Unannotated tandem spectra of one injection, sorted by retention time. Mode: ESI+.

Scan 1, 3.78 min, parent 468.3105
{"mz": [468.310,466.291,466.260,466.217,448.193,435.165,367.172,239.112,208.111,207.116], "I": [100,20,20,18,11,11,11,11,10,10]}

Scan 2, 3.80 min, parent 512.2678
{"mz": [510.282,369.245,352.228,351.233,323.230,305.225,295.173,241.123,227.179,209.126], "I": [49,34,29,100,38,97,33,28,29,31]}

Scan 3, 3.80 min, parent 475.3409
{"mz": [475.342,458.337,456.304,387.149,313.032,290.164,251.138,245.148,235.165,195.117], "I": [100,27,30,26,47,24,28,25,25,24]}

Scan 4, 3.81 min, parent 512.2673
{"mz": [512.261,510.294,369.244,351.232,333.219,323.237,305.220,269.195,259.134,197.134], "I": [60,42,60,77,46,100,40,37,34,41]}

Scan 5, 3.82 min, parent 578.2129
{"mz": [575.285,545.254,328.118,326.104,301.159,284.092,222.127,193.068,192.067,182.067], "I": [27,30,75,26,26,40,26,46,100,25]}

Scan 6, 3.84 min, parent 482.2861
{"mz": [482.292,480.363,480.272,479.239,435.196,421.132,371.215,287.132,283.184,264.153], "I": [100,16,61,18,20,15,16,14,18,15]}

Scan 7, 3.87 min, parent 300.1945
{"mz": [300.197,264.075,245.101,245.070,237.163,201.089,200.150,198.132,188.151,181.956], "I": [100,2,3,3,2,2,2,11,2,3]}

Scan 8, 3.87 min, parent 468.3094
{"mz": [468.310,466.293,466.250,423.214,422.018,351.162,289.138,284.139,255.146,175.112], "I": [100,31,6,6,7,6,7,6,6,6]}

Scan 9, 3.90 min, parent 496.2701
{"mz": [496.269,494.301,493.275,459.283,403.241,232.104,231.106,219.175,211.142,208.062], "I": [97,100,46,41,39,42,39,42,44,38]}

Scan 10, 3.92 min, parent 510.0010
{"mz": [508.267,507.259,491.304,453.305,435.326,404.493,368.222,363.188,279.172,187.148], "I": [100,34,24,28,24,25,38,24,25,26]}

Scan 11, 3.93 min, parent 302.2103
{"mz": [302.209,293.100,291.128,285.199,283.023,282.249,241.176,233.093,223.128,195.052], "I": [100,16,19,13,20,15,18,13,14,18]}

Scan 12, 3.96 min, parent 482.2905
{"mz": [482.289,480.287,451.222,405.086,373.119,345.259,309.148,285.162,284.078,239.141], "I": [100,20,8,7,8,7,8,9,7,8]}

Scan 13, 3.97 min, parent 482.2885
{"mz": [482.293,480.271,479.281,479.233,447.300,319.205,276.090,241.125,219.104,201.164], "I": [100,29,11,11,8,9,7,17,13,7]}

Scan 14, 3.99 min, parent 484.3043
{"mz": [484.300,482.289,481.236,454.136,427.159,307.215,269.111,240.157,219.097,217.118], "I": [100,47,17,11,12,12,12,12,19,12]}

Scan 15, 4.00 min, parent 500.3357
{"mz": [500.334,498.279,498.257,485.329,363.152,318.142,259.159,239.173,237.162,199.146], "I": [100,9,9,10,8,8,8,9,8,10]}

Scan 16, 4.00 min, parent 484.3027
{"mz": [484.299,482.313,482.292,481.249,465.274,465.245,379.039,248.078,235.095,201.167], "I": [100,22,19,9,9,9,10,9,10,10]}

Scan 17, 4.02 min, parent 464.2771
{"mz": [464.281,449.042,385.238,301.094,281.177,245.123,223.147,217.116,213.127,211.145], "I": [100,4,4,4,4,4,4,4,5,5]}

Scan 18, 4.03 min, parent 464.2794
{"mz": [464.279,462.270,343.206,261.110,251.025,227.110,217.060,211.120,209.132,197.042], "I": [100,5,2,2,2,2,2,2,2,2]}

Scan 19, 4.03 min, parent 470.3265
{"mz": [470.326,468.309,468.272,435.277,369.151,311.167,307.198,289.182,238.011,191.094], "I": [100,57,95,10,10,10,11,10,10,10]}

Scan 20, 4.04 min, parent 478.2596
{"mz": [478.261,442.245,425.236,363.167,339.227,290.079,265.155,257.161,231.134,183.121], "I": [100,8,7,6,6,6,6,5,8,8]}

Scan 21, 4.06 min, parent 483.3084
{"mz": [481.279,480.278,464.317,463.269,307.210,295.205,273.122,267.134,226.139,185.131], "I": [44,100,29,29,35,25,33,28,30,34]}

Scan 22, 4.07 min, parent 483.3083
{"mz": [481.323,481.259,481.196,480.272,464.317,335.179,319.193,233.150,223.147,185.096], "I": [62,52,59,62,58,69,69,100,60,69]}

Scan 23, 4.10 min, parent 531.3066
{"mz": [529.258,513.286,478.258,460.246,391.226,353.247,336.240,335.236,317.227,287.190], "I": [19,20,52,21,21,60,29,100,19,20]}

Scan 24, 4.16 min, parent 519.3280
{"mz": [519.321,517.313,499.307,473.328,463.278,450.303,441.258,435.284,425.262,307.174], "I": [37,100,33,34,28,36,30,41,33,29]}

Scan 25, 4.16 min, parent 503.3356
{"mz": [503.330,501.312,485.306,467.313,457.329,407.263,336.198,251.144,203.181,185.133], "I": [100,20,17,17,16,19,15,14,15,15]}

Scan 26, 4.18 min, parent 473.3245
{"mz": [473.324,455.311,309.187,304.183,285.212,259.135,257.190,231.140,211.107,199.110], "I": [100,29,27,35,28,33,29,36,37,32]}

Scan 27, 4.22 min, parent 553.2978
{"mz": [553.299,551.325,515.272,498.312,490.350,299.162,293.132,257.118,239.076,217.120], "I": [100,12,10,11,9,9,9,11,9,10]}

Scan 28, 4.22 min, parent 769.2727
{"mz": [542.245,497.210,455.272,383.121,343.130,342.102,326.109,312.084,287.066,192.065], "I": [25,24,24,54,47,24,27,32,25,100]}

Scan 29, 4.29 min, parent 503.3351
{"mz": [503.328,501.318,485.320,465.300,455.323,331.184,313.178,239.139,231.138,187.111], "I": [100,30,27,21,19,27,26,21,28,23]}

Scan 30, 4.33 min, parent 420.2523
{"mz": [420.254,365.205,351.155,337.170,319.155,305.076,259.103,243.139,241.113,181.083], "I": [100,7,5,6,6,5,6,6,6,6]}

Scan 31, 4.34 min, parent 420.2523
{"mz": [420.252,369.265,354.079,333.191,318.125,295.198,269.121,251.072,233.158,231.026], "I": [100,11,11,15,11,10,10,10,11,11]}

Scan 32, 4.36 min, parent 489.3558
{"mz": [489.361,487.306,471.343,331.221,241.158,231.139,223.165,201.124,195.111,185.130], "I": [100,18,13,13,13,12,12,11,16,15]}

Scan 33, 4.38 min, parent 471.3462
{"mz": [471.342,453.232,435.325,305.208,269.154,245.150,239.144,225.160,187.147,169.110], "I": [100,22,27,24,33,25,25,25,27,22]}

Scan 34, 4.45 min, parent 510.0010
{"mz": [508.290,473.281,453.963,437.292,418.276,310.174,285.101,281.157,221.134,213.159], "I": [84,86,68,67,69,67,100,84,69,90]}

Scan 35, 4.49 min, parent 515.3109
{"mz": [515.307,513.286,499.310,481.289,480.276,462.263,355.261,338.258,337.250,211.151], "I": [57,26,27,29,99,47,73,60,100,25]}

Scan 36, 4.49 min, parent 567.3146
{"mz": [567.311,565.343,549.309,461.293,394.119,354.242,335.100,311.172,219.088,184.071], "I": [100,10,8,7,7,6,7,6,11,7]}

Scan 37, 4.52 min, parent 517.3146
{"mz": [517.311,515.313,481.286,469.290,393.239,389.288,355.266,347.186,247.133,187.149], "I": [100,40,75,40,36,36,41,45,38,36]}

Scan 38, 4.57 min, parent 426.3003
{"mz": [426.299,424.278,424.222,410.179,283.055,271.161,257.149,229.130,200.115,185.090], "I": [100,14,6,6,5,5,6,6,6,5]}

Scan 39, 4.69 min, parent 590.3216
{"mz": [590.326,588.356,572.283,571.276,516.294,437.322,436.324,418.305,287.138,221.123], "I": [99,13,7,7,13,21,100,12,8,8]}

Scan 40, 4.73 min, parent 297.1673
{"mz": [295.124,279.212,245.087,237.039,233.241,230.113,196.155,195.148,187.137,178.121], "I": [14,15,16,23,14,15,32,100,13,17]}

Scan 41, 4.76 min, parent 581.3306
{"mz": [581.328,579.349,579.308,565.267,505.249,411.211,358.166,285.201,263.125,243.142], "I": [100,8,5,6,4,5,4,4,5,4]}

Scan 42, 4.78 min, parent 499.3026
{"mz": [497.338,496.339,483.312,465.303,464.284,274.110,249.163,231.136,229.160,187.148], "I": [75,94,72,74,70,88,72,82,69,100]}

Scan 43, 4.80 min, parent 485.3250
{"mz": [485.322,483.326,482.324,468.318,467.314,319.191,301.182,269.187,211.148,187.151], "I": [71,86,61,32,40,100,27,29,28,55]}

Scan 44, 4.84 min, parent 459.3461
{"mz": [459.343,397.264,287.172,285.183,267.174,251.138,241.198,227.142,199.146,187.109], "I": [100,35,59,63,65,31,31,34,35,48]}

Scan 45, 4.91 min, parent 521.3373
{"mz": [521.338,519.332,519.267,455.310,453.944,393.296,392.296,243.136,231.141,176.117], "I": [100,14,7,8,7,18,69,9,9,8]}

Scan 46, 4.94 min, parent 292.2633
{"mz": [279.100,275.257,234.126,220.180,219.173,214.086,204.145,203.147,202.166,192.114], "I": [4,3,4,16,100,3,4,10,3,4]}

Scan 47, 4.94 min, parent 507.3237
{"mz": [507.324,505.334,429.304,399.277,343.184,307.203,271.175,265.196,210.134,209.136], "I": [100,54,30,29,31,37,31,29,29,33]}

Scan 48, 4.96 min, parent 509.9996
{"mz": [508.307,507.311,453.296,415.214,396.296,373.180,311.203,303.230,303.196,233.160], "I": [100,57,58,41,46,41,58,45,43,42]}

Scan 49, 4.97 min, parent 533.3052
{"mz": [533.300,531.328,473.293,449.261,433.290,421.269,281.152,229.157,213.129,184.073], "I": [79,53,28,33,31,35,31,31,28,100]}

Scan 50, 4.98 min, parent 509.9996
{"mz": [508.318,507.315,455.311,427.269,424.472,398.239,395.486,289.201,199.144,184.077], "I": [100,51,32,29,48,38,29,32,35,31]}

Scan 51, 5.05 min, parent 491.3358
{"mz": [489.285,443.306,335.197,260.178,257.187,213.128,201.165,201.130,197.130,187.114], "I": [87,78,69,72,71,85,100,84,80,77]}

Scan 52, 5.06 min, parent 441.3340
{"mz": [439.292,438.293,353.683,301.177,285.198,237.165,227.141,223.146,209.133,199.112], "I": [100,93,46,48,47,60,63,91,62,46]}

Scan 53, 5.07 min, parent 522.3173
{"mz": [522.320,520.362,421.269,413.271,337.172,243.138,223.178,223.145,203.106,184.079], "I": [100,10,15,10,14,12,9,9,19,15]}

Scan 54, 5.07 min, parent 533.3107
{"mz": [533.315,531.338,495.262,481.294,461.232,426.310,365.243,359.229,199.111,188.168], "I": [100,64,27,37,28,26,33,31,26,27]}

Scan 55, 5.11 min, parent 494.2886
{"mz": [494.289,492.353,491.366,397.306,383.242,335.259,324.180,239.180,239.139,191.111], "I": [23,17,28,14,17,100,12,25,14,12]}

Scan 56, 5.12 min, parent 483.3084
{"mz": [483.310,480.301,394.332,320.191,319.192,307.203,283.175,281.152,271.128,195.113], "I": [46,57,25,47,100,35,29,25,29,44]}

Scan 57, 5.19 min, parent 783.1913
{"mz": [781.438,780.399,578.188,497.130,437.112,339.021,333.091,288.050,287.056,184.072], "I": [23,22,21,31,79,24,24,25,100,58]}

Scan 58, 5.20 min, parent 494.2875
{"mz": [492.361,451.309,450.299,335.257,313.213,269.147,265.194,237.150,224.116,203.184], "I": [51,36,100,84,26,33,27,31,25,26]}

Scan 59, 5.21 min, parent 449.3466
{"mz": [377.298,349.313,331.296,325.246,223.171,211.170,205.194,191.179,181.121,179.142], "I": [20,100,23,21,17,29,26,19,21,21]}

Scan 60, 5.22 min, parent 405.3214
{"mz": [353.297,351.292,344.188,334.287,333.276,281.139,236.164,221.150,219.175,177.126], "I": [78,34,43,41,100,37,35,37,36,58]}

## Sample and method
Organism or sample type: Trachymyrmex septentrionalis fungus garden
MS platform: maXis
Sample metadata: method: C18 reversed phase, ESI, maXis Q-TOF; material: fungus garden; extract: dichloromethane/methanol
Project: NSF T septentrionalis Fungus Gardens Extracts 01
